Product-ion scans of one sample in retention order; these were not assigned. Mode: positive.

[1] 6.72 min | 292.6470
M/Z: 92.993,99.042,103.137,118.006,130.067,131.000,136.934,154.017,154.945,158.065,161.093,163.909,172.077,173.134,174.941,176.076,180.097,181.975,183.071,184.084,202.010,209.089,211.101,212.104,220.076,220.173,226.136,228.979,231.240,233.152,233.196,249.183,250.188,250.224,258.122,276.800
rel. int.: 86,65,94,75,111,98,80,91,105,66,80,68,84,77,72,105,83,69,117,76,89,90,72,87,82,66,70,76,66,165,108,1000,100,68,87,73

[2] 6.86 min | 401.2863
M/Z: 86.101,95.086,115.998,123.122,150.022,152.148,175.006,180.100,230.219,233.115,274.094,287.124,296.299,296.332,303.181,321.202,327.050,327.183,327.221,339.273,347.214,363.219,399.264,401.285
rel. int.: 110,133,75,110,106,46,77,83,96,52,104,85,102,92,81,88,112,69,98,81,110,60,48,1000

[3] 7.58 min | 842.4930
M/Z: 267.165,280.284,288.933,310.060,311.258,312.263,312.304,313.186,315.075,334.185,345.989,408.835,426.232,492.004,493.230,503.151,509.966,517.454,526.894,527.222,549.476,591.374,594.889,597.039,683.458,684.467,684.507,692.817,728.088,730.241,733.193,742.838,747.402,754.473,805.133,839.594
rel. int.: 117,103,177,112,1000,480,100,124,126,98,107,117,110,179,98,128,119,126,126,117,133,110,124,100,98,147,140,100,114,149,98,119,117,105,133,98

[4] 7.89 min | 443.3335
M/Z: 102.088,109.063,145.050,146.060,156.134,156.935,176.065,194.024,201.155,209.783,215.207,219.789,224.933,227.180,234.979,256.148,283.257,284.267,300.301,301.329,314.278,321.733,332.950,340.321,342.353,343.129,357.197,381.023,384.340,409.228,422.394,424.276,424.350,424.796,427.138,443.333
rel. int.: 88,127,98,110,92,68,90,68,141,121,127,114,80,68,112,112,74,110,76,117,112,123,63,90,68,65,67,100,70,65,90,76,119,104,74,1000

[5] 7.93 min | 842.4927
M/Z: 87.045,105.956,111.115,115.072,135.005,137.127,155.009,203.130,233.173,237.218,243.149,288.760,302.223,311.257,312.262,313.259,321.918,350.239,391.222,392.223,427.870,434.270,435.303,447.257,454.889,475.273,504.289,520.216,562.233,597.510,638.055,683.459,684.477,686.442,765.185,803.063
rel. int.: 84,73,76,64,77,59,71,57,69,65,73,79,77,1000,148,58,87,74,74,61,65,150,76,71,65,81,57,63,76,58,57,162,154,57,67,68

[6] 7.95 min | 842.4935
M/Z: 87.043,109.110,136.014,162.053,169.015,178.118,185.145,203.127,210.142,221.094,237.222,268.130,277.978,281.266,298.018,311.256,312.260,318.134,339.244,341.114,391.230,401.273,429.195,434.262,435.269,436.287,442.806,459.249,479.103,491.073,606.280,683.466,684.466,685.455,688.934,842.496
rel. int.: 80,102,74,69,79,63,77,82,69,70,72,84,72,82,61,1000,330,78,78,73,85,69,64,118,85,64,75,64,75,72,72,157,113,64,70,129

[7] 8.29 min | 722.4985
M/Z: 151.078,184.173,193.888,204.118,224.012,238.863,265.254,289.166,333.273,340.329,343.804,351.182,358.890,372.131,415.222,434.935,437.193,466.362,474.182,495.278,495.352,519.255,551.329,562.304,569.246,577.512,579.532,607.389,623.472,641.490,675.027,684.184,685.439,685.521,685.623,686.433
rel. int.: 75,119,75,93,79,93,75,86,101,126,90,86,79,77,86,110,88,97,82,200,97,81,209,84,79,115,139,106,90,88,84,103,1000,86,79,168

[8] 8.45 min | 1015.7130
M/Z: 246.939,296.178,353.260,354.153,354.276,375.278,385.947,399.241,446.890,481.225,505.120,517.798,519.268,519.351,520.262,545.406,570.180,619.191,620.503,663.467,672.777,682.101,684.330,684.856,685.436,685.554,686.439,686.540,687.443,688.444,689.062,690.026,703.443,706.991,1011.503,1012.389
rel. int.: 42,47,84,46,52,37,47,44,36,35,39,35,79,39,81,39,42,84,43,43,39,42,57,46,1000,72,445,58,158,37,37,37,40,59,39,37

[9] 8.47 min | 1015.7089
M/Z: 140.066,149.011,180.108,189.142,277.084,302.821,351.245,352.244,353.265,433.680,499.239,519.264,519.337,520.267,535.229,545.290,583.703,603.224,645.004,666.609,683.327,683.935,684.590,685.434,686.250,686.438,686.547,687.437,687.866,706.230,710.812,717.346,726.442,804.490,984.000,1012.509
rel. int.: 48,41,45,41,48,38,50,41,41,50,46,60,37,43,45,40,42,40,44,39,46,43,36,1000,43,327,39,132,41,45,36,40,36,41,49,41

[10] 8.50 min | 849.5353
M/Z: 127.060,143.070,184.175,192.134,209.121,277.137,299.190,304.075,310.252,351.152,393.309,417.157,437.318,439.383,444.205,468.425,475.078,475.308,518.209,519.257,520.261,520.402,521.258,526.857,537.243,549.486,550.493,575.405,576.421,577.526,619.508,641.540,685.428,708.408,761.259,846.611
rel. int.: 122,105,115,105,120,95,136,97,103,118,101,97,155,107,95,130,124,130,161,1000,924,140,264,111,97,167,99,130,101,126,99,101,118,120,107,175

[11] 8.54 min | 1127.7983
M/Z: 111.862,144.099,145.134,208.113,211.098,230.015,233.131,290.079,307.855,325.090,379.229,455.908,462.301,463.349,464.297,464.521,465.355,465.430,466.362,467.361,468.356,468.441,468.497,468.537,469.208,469.453,497.212,510.191,519.238,577.562,625.738,643.486,679.410,761.303,891.350,1104.993
rel. int.: 24,23,28,32,32,25,26,26,29,25,33,43,25,26,29,31,1000,44,310,65,34,164,53,24,32,74,25,28,25,31,25,25,25,32,28,26

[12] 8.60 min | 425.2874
M/Z: 84.079,89.044,95.088,131.068,136.051,140.969,142.026,164.934,176.063,177.085,221.094,230.860,249.062,249.957,272.107,284.261,289.004,312.297,324.327,325.223,339.296,370.947,397.955,403.215,407.160,425.286
rel. int.: 109,134,101,117,75,99,89,154,117,132,97,69,63,103,101,89,101,81,111,87,59,65,130,71,81,1000

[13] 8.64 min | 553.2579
M/Z: 130.055,131.946,173.089,175.133,176.070,184.888,202.081,230.114,235.132,243.850,245.106,246.168,285.113,296.949,340.310,343.210,365.686,372.093,419.185,420.183,423.233,424.837,439.058,443.216,446.243,450.343,462.369,483.281,505.339,513.270,518.617,533.361,550.329,550.626,551.328,553.252
rel. int.: 109,114,128,95,90,223,142,107,208,116,137,97,199,116,128,90,109,180,92,128,116,95,118,107,154,97,102,126,118,116,128,154,114,239,137,1000

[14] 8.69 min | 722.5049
M/Z: 116.974,162.051,176.062,191.108,194.082,208.808,233.170,267.262,338.015,340.326,393.230,404.757,431.369,468.205,470.682,496.284,509.957,513.784,523.677,538.889,553.346,574.499,577.509,578.518,579.539,601.482,607.392,608.395,609.475,612.492,619.968,663.457,664.461,670.341,685.436,686.440
rel. int.: 50,57,46,62,65,55,48,61,95,68,49,53,55,54,68,60,51,43,53,49,43,54,55,51,103,49,167,77,61,59,52,51,71,64,1000,222

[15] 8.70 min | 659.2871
M/Z: 153.123,165.112,176.060,199.133,211.199,217.078,257.060,275.149,306.162,320.326,324.191,325.065,348.984,349.232,377.230,383.147,391.171,412.368,422.897,427.246,428.155,438.995,439.200,495.265,499.502,521.450,522.459,527.140,551.325,554.385,584.198,604.978,607.387,607.646,609.474,659.290
rel. int.: 108,71,87,94,74,81,73,90,82,108,65,81,86,68,87,126,66,73,66,86,99,86,233,701,84,152,86,73,507,95,78,74,472,73,76,1000

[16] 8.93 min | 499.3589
M/Z: 111.124,129.051,137.010,163.065,166.046,173.019,175.159,184.894,210.950,218.054,219.101,243.124,246.877,252.879,265.122,269.134,288.237,291.035,312.297,317.943,324.295,335.223,341.181,341.324,355.284,357.243,371.159,373.932,399.173,410.436,457.267,466.460,475.854,496.839,497.362,499.358
rel. int.: 122,122,80,137,109,84,78,93,97,95,114,86,95,82,118,95,84,105,143,116,95,101,84,114,93,112,120,99,82,152,97,82,143,135,86,1000

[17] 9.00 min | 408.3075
M/Z: 81.064,94.027,103.020,108.040,122.058,135.116,137.057,137.092,137.134,150.088,164.106,178.124,179.117,182.112,192.136,205.030,206.148,206.179,219.168,221.174,222.112,236.167,242.840,248.161,250.178,251.182,266.170,269.781,279.210,283.262,283.290,287.155,365.169,366.264,378.300,378.339
rel. int.: 152,116,116,239,134,132,161,130,154,228,221,431,127,121,221,141,143,125,130,134,105,112,96,161,1000,208,161,100,121,248,156,125,152,141,109,161

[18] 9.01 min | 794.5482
M/Z: 86.101,124.066,130.159,132.101,133.102,152.070,158.017,192.132,220.162,221.176,222.181,236.161,250.176,251.181,266.171,362.303,406.335,439.191,491.356,495.267,506.014,536.589,538.603,551.327,551.400,552.329,589.264,607.391,608.391,609.394,610.801,629.384,663.454,664.455,664.534,685.423
rel. int.: 130,137,474,677,179,117,122,147,145,263,250,291,985,120,284,122,117,128,128,269,120,141,128,759,128,342,145,722,400,218,130,117,1000,513,192,177

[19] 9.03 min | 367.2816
M/Z: 110.110,135.081,164.084,166.156,183.182,184.170,185.072,201.143,227.183,233.155,262.709,310.305,324.327,325.319,331.020,349.344
rel. int.: 325,331,231,249,361,408,237,237,231,302,290,225,1000,260,325,296

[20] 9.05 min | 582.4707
M/Z: 88.083,102.090,114.053,115.042,121.125,123.121,124.119,140.067,151.117,179.088,181.046,181.121,185.892,215.135,218.754,227.124,229.183,251.137,301.214,309.318,311.293,327.230,328.191,328.382,329.250,344.150,368.351,368.417,369.354,378.281,381.167,459.305,559.865,564.428,579.259,582.469
rel. int.: 205,128,163,233,167,135,151,216,170,133,191,144,144,153,198,128,163,130,146,144,530,242,126,130,144,142,1000,133,281,126,128,142,126,128,133,540

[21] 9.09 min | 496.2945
M/Z: 140.959,140.981,149.069,173.084,184.888,203.108,208.130,238.144,265.196,280.810,283.263,288.990,311.318,313.202,316.103,326.134,363.185,363.284,381.182,409.719,428.142,438.275,449.402,463.349,482.368,493.235,493.380,493.566,494.388,494.552,494.653,496.293
rel. int.: 124,88,90,166,80,71,86,120,99,103,96,111,63,90,117,73,128,98,101,98,76,86,92,67,86,69,63,92,86,88,61,1000

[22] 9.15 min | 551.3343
M/Z: 111.113,113.918,124.095,133.088,148.921,151.068,153.086,163.039,184.894,191.135,210.088,218.125,254.120,263.151,266.146,270.032,277.167,289.101,296.332,298.344,322.169,326.177,327.222,372.933,375.201,380.239,394.417,404.233,431.270,439.120,457.318,464.265,536.382,545.211,549.384,551.333
rel. int.: 45,37,49,53,59,43,52,52,42,47,37,50,37,51,43,42,38,53,44,37,51,49,55,45,43,40,59,59,41,68,48,38,39,42,47,1000

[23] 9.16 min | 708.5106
M/Z: 99.082,120.968,189.178,248.162,273.328,278.237,321.238,326.770,328.155,366.972,367.281,368.161,368.909,439.209,495.266,496.271,497.273,551.328,551.383,552.326,552.416,553.238,553.329,605.853,607.390,607.466,608.391,609.402,663.453,664.452,665.214,665.452,667.433,691.442,705.517,706.506
rel. int.: 89,92,85,86,114,85,89,92,89,88,105,89,85,123,308,155,144,765,85,217,85,88,98,95,1000,107,360,156,869,449,89,230,95,91,103,196

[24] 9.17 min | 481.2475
M/Z: 141.052,153.015,172.110,177.064,178.012,207.042,235.055,259.171,271.239,275.086,281.053,283.066,287.043,296.158,311.132,316.874,327.075,343.222,344.228,379.341,399.304,405.193,420.330,425.034,425.183,426.190,458.768,460.166,465.332,468.007,478.216,478.342,478.499,479.321,479.547,481.247
rel. int.: 86,58,120,86,63,104,73,78,107,64,69,78,68,58,64,86,74,91,74,86,112,74,106,68,203,64,83,89,63,59,58,61,66,87,71,1000

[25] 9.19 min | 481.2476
M/Z: 64.968,102.090,132.992,174.006,193.194,217.043,227.177,235.045,253.053,275.083,283.176,293.083,295.091,295.187,309.119,310.368,323.318,323.365,331.172,348.141,349.113,354.165,366.009,369.245,383.148,405.226,415.356,425.183,426.189,436.329,450.339,450.820,461.267,465.482,479.421,481.246
rel. int.: 59,49,61,52,66,75,64,74,75,127,86,83,76,68,51,85,59,71,59,79,76,58,49,57,75,76,48,393,64,58,69,54,58,51,69,1000

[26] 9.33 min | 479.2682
M/Z: 148.941,154.921,183.014,211.202,249.106,250.127,261.123,263.125,271.108,275.165,298.918,308.927,336.274,337.157,342.769,355.183,365.287,374.347,384.189,396.976,413.280,417.185,419.234,422.321,425.235,430.919,438.271,443.380,446.932,447.340,459.075,476.284,476.422,477.355,477.482,479.266
rel. int.: 72,74,89,132,80,62,99,64,74,83,101,64,50,134,45,58,56,105,45,83,52,83,70,89,85,50,62,66,82,103,66,62,78,109,70,1000

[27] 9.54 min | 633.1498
M/Z: 87.040,132.103,156.134,169.049,171.102,175.027,184.918,197.070,199.133,203.122,211.095,213.118,218.183,221.132,225.046,281.183,285.812,288.010,301.132,311.310,341.019,356.073,357.066,359.064,431.092,441.305,443.794,456.327,456.939,465.314,465.392,517.200,572.404,588.520,631.401,633.146
rel. int.: 125,109,119,131,105,103,119,139,216,117,111,107,103,103,167,105,147,105,103,117,107,131,331,107,111,107,119,103,127,113,117,111,232,113,214,1000

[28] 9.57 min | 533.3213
M/Z: 135.111,181.088,184.891,202.972,219.053,219.171,228.161,281.299,291.088,295.959,346.784,347.138,347.181,363.170,371.379,401.193,403.207,404.033,404.206,415.307,419.234,459.041,459.263,462.250,462.865,467.199,474.311,475.424,485.337,491.245,515.329,515.412,516.486,531.306,531.446,533.319
rel. int.: 306,289,249,393,289,335,422,416,434,306,283,549,277,399,254,422,867,306,324,312,266,266,653,462,301,393,254,353,324,277,254,249,335,301,630,1000

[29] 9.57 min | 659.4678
M/Z: 94.894,96.093,176.070,269.173,277.978,296.900,307.112,335.068,343.133,343.774,383.132,402.165,414.275,439.198,440.210,442.262,450.773,461.378,467.500,481.783,495.264,496.272,499.283,510.917,521.028,524.996,551.328,552.322,555.508,568.131,607.390,607.466,635.011,656.495,657.392,659.473
rel. int.: 105,87,153,88,97,76,75,76,76,75,83,85,88,630,78,73,98,71,97,87,888,93,71,100,81,88,1000,95,98,88,477,114,88,81,71,552

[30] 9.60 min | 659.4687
M/Z: 102.066,105.070,117.097,128.969,133.083,144.111,155.062,199.082,201.107,226.950,246.833,252.316,269.868,280.933,321.198,363.185,372.964,377.202,414.340,423.016,435.317,436.155,439.203,440.291,445.987,447.256,491.360,495.262,496.277,537.307,551.325,568.416,607.388,607.479,657.131,659.468
rel. int.: 104,84,112,81,82,144,70,102,90,84,78,106,89,76,71,102,89,73,81,76,81,75,233,76,75,79,107,1000,106,98,525,82,219,81,78,461

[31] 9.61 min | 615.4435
M/Z: 102.064,112.117,132.101,133.083,137.113,166.095,175.030,177.107,178.907,229.108,234.179,254.294,255.233,284.811,312.297,325.162,333.190,346.237,370.312,374.339,375.178,403.192,433.229,443.296,446.218,459.250,461.448,518.200,537.363,539.328,546.475,612.867,613.345,613.496,613.540,615.443
rel. int.: 87,74,74,72,79,92,114,86,77,91,118,76,97,79,76,124,72,99,79,94,72,82,94,79,89,76,84,81,86,97,94,87,138,108,81,1000

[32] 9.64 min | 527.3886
M/Z: 87.047,121.103,149.023,149.064,153.091,159.121,186.090,199.099,211.049,237.216,242.267,242.954,256.072,257.232,266.064,275.119,283.260,286.178,292.084,312.300,313.317,343.155,343.210,347.192,397.852,401.309,421.247,441.206,459.250,459.280,475.308,515.328,524.296,525.428,525.466,527.390
rel. int.: 95,66,138,64,78,120,70,87,88,73,70,93,68,87,64,78,122,83,73,76,64,85,64,80,83,90,66,85,104,66,76,81,90,74,85,1000

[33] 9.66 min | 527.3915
M/Z: 112.999,135.118,151.020,156.106,158.062,197.001,217.104,220.173,221.109,227.196,232.024,232.891,244.120,245.854,260.176,265.161,287.047,294.221,302.147,307.199,319.153,328.929,371.177,378.176,409.301,413.260,429.476,435.682,473.385,485.359,495.290,511.362,511.475,515.317,525.410,527.392
rel. int.: 45,73,51,58,44,51,51,48,61,51,50,44,42,66,53,50,52,54,60,59,42,44,50,45,52,55,61,54,42,44,42,51,43,46,46,1000

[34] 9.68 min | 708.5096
M/Z: 117.094,131.030,150.134,158.961,221.035,279.150,288.152,316.682,327.161,356.278,376.786,393.885,439.196,447.449,461.878,473.455,495.264,496.265,511.336,536.234,551.326,551.422,552.329,553.330,607.391,607.479,608.395,609.389,627.634,643.299,661.594,663.450,664.452,665.461,705.189,706.536
rel. int.: 84,89,98,95,81,92,113,89,84,81,99,87,82,84,93,84,504,169,90,89,1000,95,400,115,986,116,467,139,93,84,89,820,486,134,82,93

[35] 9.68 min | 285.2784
M/Z: 64.883,109.104,115.051,117.058,132.081,142.064,145.051,146.060,147.067,158.150,172.076,173.220,174.056,175.061,176.076,177.813,184.078,185.976,186.055,187.057,187.857,188.068,188.111,189.074,200.070,200.121,201.079,202.088,203.085,211.881,214.096,215.097,215.998,241.145
rel. int.: 68,152,135,102,87,120,146,272,307,131,98,126,148,1000,155,52,87,135,828,294,107,377,126,163,183,85,122,135,87,91,74,144,124,78

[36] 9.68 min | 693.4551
M/Z: 109.103,122.154,135.114,147.117,165.018,175.130,177.111,200.121,211.092,211.115,239.238,242.279,243.283,311.254,412.287,429.221,437.220,445.181,469.415,505.354,506.352,525.845,533.370,549.484,550.481,551.497,552.511,577.518,591.118,661.885,677.410,684.788,689.629,691.436,691.496,693.456
rel. int.: 118,83,94,77,89,79,83,106,82,106,89,97,80,77,79,82,130,82,85,213,167,91,104,205,152,222,88,94,106,97,79,80,82,124,113,1000

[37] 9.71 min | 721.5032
M/Z: 87.047,99.046,150.934,164.007,214.135,217.148,239.148,331.219,346.133,355.175,413.187,416.341,485.381,495.263,496.264,499.084,551.258,551.330,552.331,560.326,562.563,576.514,577.513,578.519,579.522,579.589,601.489,602.491,607.386,608.396,609.402,623.418,663.449,664.454,685.433,686.440
rel. int.: 117,99,103,115,124,140,98,98,119,103,105,113,144,144,126,105,105,429,151,99,113,124,213,215,199,121,129,119,637,248,101,99,406,145,1000,131

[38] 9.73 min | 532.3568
M/Z: 111.121,113.133,133.097,141.117,173.081,199.093,232.124,243.133,244.142,309.272,324.814,328.886,332.135,341.294,371.008,372.345,384.324,395.239,400.298,402.727,403.382,434.388,469.087,471.346,486.345,489.330,493.437,497.717,516.369,522.049,529.420,529.877,530.370,530.505,532.354
rel. int.: 136,128,111,119,136,92,103,111,105,92,92,96,107,98,88,105,94,123,107,100,123,90,92,92,96,102,109,134,100,115,188,100,94,100,1000

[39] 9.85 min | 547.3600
M/Z: 51.999,129.069,143.911,147.119,157.083,159.091,161.093,163.166,169.126,181.078,188.826,189.015,203.080,242.295,263.161,266.142,267.107,283.254,294.214,298.358,301.137,337.088,362.201,413.265,413.819,414.268,415.320,425.297,443.225,473.308,475.027,481.251,523.477,532.306,545.448,545.486
rel. int.: 108,111,133,130,856,108,130,122,115,148,155,219,95,113,126,137,104,106,104,95,338,122,137,1000,113,296,93,117,93,111,95,128,119,128,102,108

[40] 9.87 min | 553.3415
M/Z: 101.059,156.022,165.102,166.097,172.060,222.101,247.127,254.250,271.003,283.167,298.349,299.344,305.057,309.088,317.295,323.097,338.162,367.113,377.203,392.746,413.267,421.256,443.296,461.434,490.889,493.407,530.363,534.432,539.328,547.228,550.628,550.736,551.325,551.465,551.630,553.338
rel. int.: 101,103,96,90,105,99,92,101,90,85,121,83,83,90,108,85,130,97,99,97,243,114,105,94,83,116,134,105,105,97,1000,121,342,116,682,684

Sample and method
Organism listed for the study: Homo sapiens
Mass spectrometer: maXis
Preparation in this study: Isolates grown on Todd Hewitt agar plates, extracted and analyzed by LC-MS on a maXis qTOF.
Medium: Todd Hewitt agar
Material: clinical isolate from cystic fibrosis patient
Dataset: CF Strains Todd Hewitt Agar
